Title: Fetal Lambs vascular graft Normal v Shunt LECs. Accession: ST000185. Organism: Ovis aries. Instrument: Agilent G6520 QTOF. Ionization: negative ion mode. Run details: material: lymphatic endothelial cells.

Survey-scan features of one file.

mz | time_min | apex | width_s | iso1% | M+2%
143.107 | 20.06 | 1.5e3 | 214 | - | -
192.888 | 20.10 | 1.8e3 | 9 | - | -
249.017 | 20.11 | 4.7e3 | 201 | - | -
244.966 | 20.11 | 1.5e3 | 14 | - | -
192.992 | 20.13 | 1.9e3 | 7 | - | -
198.920 | 20.16 | 2.1e3 | 7 | - | -
196.913 | 20.16 | 2.1e3 | 9 | - | -
232.918 | 20.21 | 2.2e3 | 6 | - | -
235.009 | 20.25 | 2.9e3 | 13 | - | -
194.942 | 20.31 | 1.9e3 | 132 | - | -
232.915 | 20.33 | 2.1e3 | 6 | 17 | -
414.811 | 20.35 | 2.0e3 | 94 | - | -
412.817 | 20.35 | 1.6e3 | 15 | - | -
192.885 | 20.35 | 1.5e3 | 9 | - | -
412.823 | 20.40 | 2.1e3 | 12 | - | -
236.886 | 20.40 | 1.6e3 | 15 | - | -
176.935 | 20.41 | 1.6e3 | 88 | - | -
192.994 | 20.45 | 2.1e3 | 36 | - | -
240.890 | 20.48 | 1.6e3 | 32 | - | -
260.887 | 20.51 | 1.5e3 | 10 | - | -
263.035 | 20.53 | 4.5e3 | 178 | - | -
283.264 | 20.53 | 3.0e3 | 148 | - | -
412.817 | 20.53 | 1.8e3 | 6 | - | -
196.916 | 20.60 | 2.5e3 | 18 | - | -
194.880 | 20.60 | 1.8e3 | 70 | - | -
214.935 | 20.63 | 1.7e3 | 10 | - | -
276.876 | 20.65 | 1.5e3 | 9 | 38 | -
217.003 | 20.70 | 3.1e3 | 7 | - | -
482.958 | 20.70 | 2.1e3 | 15 | - | -
192.886 | 20.70 | 1.8e3 | 30 | - | -
235.008 | 20.71 | 3.0e3 | 6 | - | -
234.910 | 20.71 | 1.7e3 | 10 | - | -
232.918 | 20.78 | 2.6e3 | 41 | - | -
256.892 | 20.80 | 3.0e3 | 51 | - | -
252.906 | 20.83 | 2.2e3 | 55 | - | -
220.899 | 20.85 | 2.3e3 | 10 | - | -
436.852 | 20.86 | 1.5e3 | 7 | - | -
346.056 | 20.88 | 1.8e3 | 15 | - | -
426.021 | 20.90 | 2.9e3 | 13 | - | -
543.942 | 20.90 | 2.1e3 | 15 | 24 | -
527.967 | 20.91 | 5.6e3 | 15 | 16 | -
625.942 | 20.91 | 1.8e3 | 17 | 31 | -
1040.037 | 20.91 | 1.7e3 | 240 | - | -
565.927 | 20.91 | 1.6e3 | 11 | - | -
549.948 | 20.91 | 1.6e3 | 14 | - | -
352.853 | 20.93 | 1.7e3 | 51 | - | -
214.936 | 20.93 | 1.5e3 | 15 | - | -
198.916 | 20.95 | 1.9e3 | 19 | - | -
234.909 | 20.98 | 1.9e3 | 16 | - | -
194.939 | 21.03 | 1.9e3 | 19 | - | -
198.920 | 21.06 | 1.6e3 | 14 | - | -
116.962 | 21.08 | 2.4e3 | 214 | - | -
232.920 | 21.08 | 2.3e3 | 17 | - | -
218.917 | 21.10 | 1.5e3 | 17 | - | -
194.879 | 21.15 | 2.2e3 | 26 | - | -
244.964 | 21.15 | 1.9e3 | 18 | - | -
255.233 | 21.16 | 5.0e3 | 266 | - | -
157.123 | 21.16 | 2.1e3 | 32 | - | -
410.843 | 21.16 | 1.6e3 | 28 | - | -
158.942 | 21.16 | 1.5e3 | 12 | - | -
214.937 | 21.18 | 1.5e3 | 14 | - | -
272.868 | 21.23 | 1.8e3 | 4 | - | -
207.066 | 21.25 | 2.6e3 | 44 | 22 | -
175.043 | 21.28 | 4.9e3 | 218 | - | -
256.894 | 21.31 | 3.2e3 | 25 | - | -
438.851 | 21.31 | 1.5e3 | 32 | - | -
216.926 | 21.43 | 3.0e3 | 79 | - | -
118.952 | 21.43 | 1.8e3 | 49 | - | -
505.987 | 21.43 | 1.7e3 | 50 | - | -
234.909 | 21.45 | 1.8e3 | 14 | - | -
216.924 | 21.50 | 2.8e3 | 9 | - | -
255.233 | 21.51 | 4.5e3 | 194 | - | -
157.124 | 21.53 | 1.8e3 | 10 | - | -
436.854 | 21.53 | 1.5e3 | 20 | 25 | 86
244.964 | 21.55 | 1.9e3 | 17 | - | -
172.830 | 21.56 | 1.7e3 | 15 | - | -
198.915 | 21.58 | 1.7e3 | 31 | - | -
252.907 | 21.60 | 1.9e3 | 26 | - | -
196.910 | 21.61 | 1.9e3 | 9 | - | -
176.983 | 21.61 | 1.8e3 | 67 | - | -
414.814 | 21.63 | 1.7e3 | 29 | - | -
170.833 | 21.66 | 1.8e3 | 233 | - | -
249.019 | 21.68 | 5.0e3 | 251 | - | -
192.993 | 21.68 | 1.6e3 | 10 | - | -
254.900 | 21.70 | 2.2e3 | 17 | - | -
234.912 | 21.83 | 1.7e3 | 22 | - | -
196.921 | 21.85 | 2.2e3 | 8 | - | -
235.003 | 21.96 | 2.6e3 | 13 | - | -
252.906 | 21.96 | 1.7e3 | 16 | - | -
196.915 | 21.98 | 1.7e3 | 8 | - | -
414.816 | 22.03 | 1.6e3 | 17 | - | -
218.917 | 22.03 | 1.6e3 | 22 | - | -
410.848 | 22.05 | 1.5e3 | 28 | - | -
235.033 | 22.06 | 1.8e3 | 4 | - | -
192.993 | 22.13 | 2.0e3 | 26 | - | -
244.964 | 22.16 | 1.8e3 | 30 | - | -
192.888 | 22.20 | 1.8e3 | 54 | - | -
256.895 | 22.21 | 2.9e3 | 76 | - | -
116.072 | 22.23 | 1.6e3 | 114 | - | -
235.003 | 22.28 | 2.6e3 | 13 | - | -
258.917 | 22.33 | 1.5e3 | 16 | - | -
173.957 | 22.36 | 1.7e3 | 66 | - | -
410.853 | 22.45 | 1.7e3 | 8 | - | -
192.892 | 22.46 | 1.9e3 | 29 | - | -
235.017 | 22.51 | 2.5e3 | 14 | - | -
207.065 | 22.60 | 2.9e3 | 9 | - | -
252.904 | 22.60 | 1.5e3 | 6 | - | -
254.900 | 22.66 | 2.6e3 | 55 | - | -
252.907 | 22.66 | 1.5e3 | 26 | - | -
258.918 | 22.70 | 1.5e3 | 6 | - | -
138.942 | 22.76 | 3.5e3 | 360 | - | -
176.929 | 22.80 | 1.6e3 | 12 | - | -
258.918 | 22.86 | 1.8e3 | 17 | - | -
336.892 | 22.86 | 1.5e3 | 21 | - | -
414.817 | 22.88 | 1.5e3 | 34 | - | -
881.023 | 22.91 | 2.1e3 | 395 | 24 | -
192.994 | 22.95 | 2.0e3 | 45 | - | -
122.032 | 22.95 | 1.5e3 | 129 | - | -
156.949 | 22.98 | 2.1e3 | 78 | - | -
244.964 | 22.98 | 1.8e3 | 40 | - | -
252.902 | 23.01 | 1.7e3 | 15 | - | -
235.002 | 23.05 | 2.5e3 | 6 | - | -
410.849 | 23.05 | 1.7e3 | 22 | 23 | -
176.982 | 23.06 | 1.5e3 | 41 | - | -
193.028 | 23.11 | 1.7e3 | 13 | - | -
143.107 | 23.11 | 1.5e3 | 39 | - | -
410.851 | 23.18 | 1.6e3 | 25 | - | -
436.854 | 23.18 | 1.5e3 | 91 | - | -
256.898 | 23.23 | 2.9e3 | 105 | - | -
234.917 | 23.25 | 1.5e3 | 50 | - | -
254.903 | 23.28 | 2.1e3 | 7 | - | -
292.890 | 23.30 | 2.0e3 | 68 | - | -
1040.036 | 23.31 | 2.0e3 | 515 | - | -
156.948 | 23.33 | 2.2e3 | 17 | - | -
235.034 | 23.35 | 1.8e3 | 7 | - | -
233.042 | 23.41 | 1.6e3 | 21 | - | -
132.936 | 23.41 | 1.6e3 | 237 | - | -
194.880 | 23.48 | 2.2e3 | 140 | - | -
436.856 | 23.53 | 1.6e3 | 10 | - | -
352.850 | 23.53 | 1.5e3 | 41 | - | -
706.993 | 23.55 | 1.6e3 | 186 | - | -
252.905 | 23.56 | 2.0e3 | 75 | - | -
216.923 | 23.56 | 1.8e3 | 32 | - | -
176.982 | 23.58 | 1.6e3 | 27 | - | -
198.907 | 23.60 | 1.5e3 | 29 | - | -
235.003 | 23.65 | 2.6e3 | 16 | - | -
192.890 | 23.65 | 1.9e3 | 71 | - | -
207.067 | 23.66 | 3.5e3 | 187 | - | -
258.918 | 23.76 | 2.3e3 | 49 | - | -
438.852 | 23.76 | 1.7e3 | 95 | - | -
436.861 | 23.76 | 1.5e3 | 8 | - | -
192.992 | 23.83 | 1.6e3 | 4 | - | -
210.915 | 23.83 | 1.6e3 | 134 | - | -
192.889 | 23.90 | 2.0e3 | 40 | - | -
192.993 | 23.93 | 1.6e3 | 17 | - | -
283.263 | 23.95 | 3.3e3 | 291 | - | -
176.930 | 23.95 | 2.0e3 | 137 | - | -
605.997 | 23.95 | 1.9e3 | 324 | - | -
414.817 | 23.95 | 1.5e3 | 11 | - | -
157.122 | 23.98 | 1.8e3 | 8 | - | -
194.882 | 23.98 | 1.8e3 | 13 | - | -
196.878 | 24.06 | 1.6e3 | 7 | - | -
204.912 | 24.08 | 3.3e3 | 127 | - | -
179.014 | 24.11 | 3.8e3 | 757 | - | -
258.920 | 24.11 | 2.0e3 | 7 | - | -
210.913 | 24.13 | 1.5e3 | 10 | - | -
194.879 | 24.21 | 2.0e3 | 22 | - | -
233.923 | 24.23 | 1.5e3 | 11 | - | -
438.852 | 24.25 | 1.9e3 | 130 | - | -
276.945 | 24.28 | 1.6e3 | 176 | - | -
244.964 | 24.30 | 2.0e3 | 76 | - | -
258.918 | 24.33 | 2.3e3 | 29 | - | -
233.040 | 24.33 | 1.5e3 | 34 | - | -
252.902 | 24.35 | 2.0e3 | 18 | - | -
235.002 | 24.38 | 2.5e3 | 9 | - | -
235.034 | 24.38 | 1.8e3 | 9 | - | -
234.918 | 24.38 | 1.5e3 | 8 | - | -
223.021 | 24.43 | 1.5e3 | 49 | - | -
258.921 | 24.45 | 2.1e3 | 5 | - | -
254.901 | 24.46 | 2.8e3 | 213 | - | -
192.992 | 24.50 | 2.0e3 | 19 | - | -
412.829 | 24.53 | 1.5e3 | 34 | - | -
234.921 | 24.61 | 1.6e3 | 15 | - | -
235.004 | 24.66 | 2.6e3 | 10 | - | -
216.923 | 24.70 | 2.1e3 | 157 | - | -
1030.011 | 24.71 | 3.2e3 | 757 | - | -
235.018 | 24.73 | 2.0e3 | 10 | - | -
292.890 | 24.76 | 3.5e3 | 94 | - | -
176.982 | 24.76 | 1.5e3 | 46 | - | -
196.881 | 24.81 | 1.5e3 | 10 | - | -
192.890 | 24.88 | 2.0e3 | 34 | - | -
706.993 | 24.90 | 1.8e3 | 143 | - | -
908.051 | 24.91 | 1.6e3 | 236 | - | -
336.897 | 24.95 | 2.9e3 | 114 | - | -
192.893 | 24.95 | 1.8e3 | 6 | - | -
410.850 | 24.95 | 1.5e3 | 41 | - | -
254.954 | 25.05 | 1.5e3 | 38 | - | -
244.964 | 25.08 | 2.0e3 | 63 | - | -
192.993 | 25.08 | 1.9e3 | 27 | - | -
252.903 | 25.15 | 1.5e3 | 31 | - | -
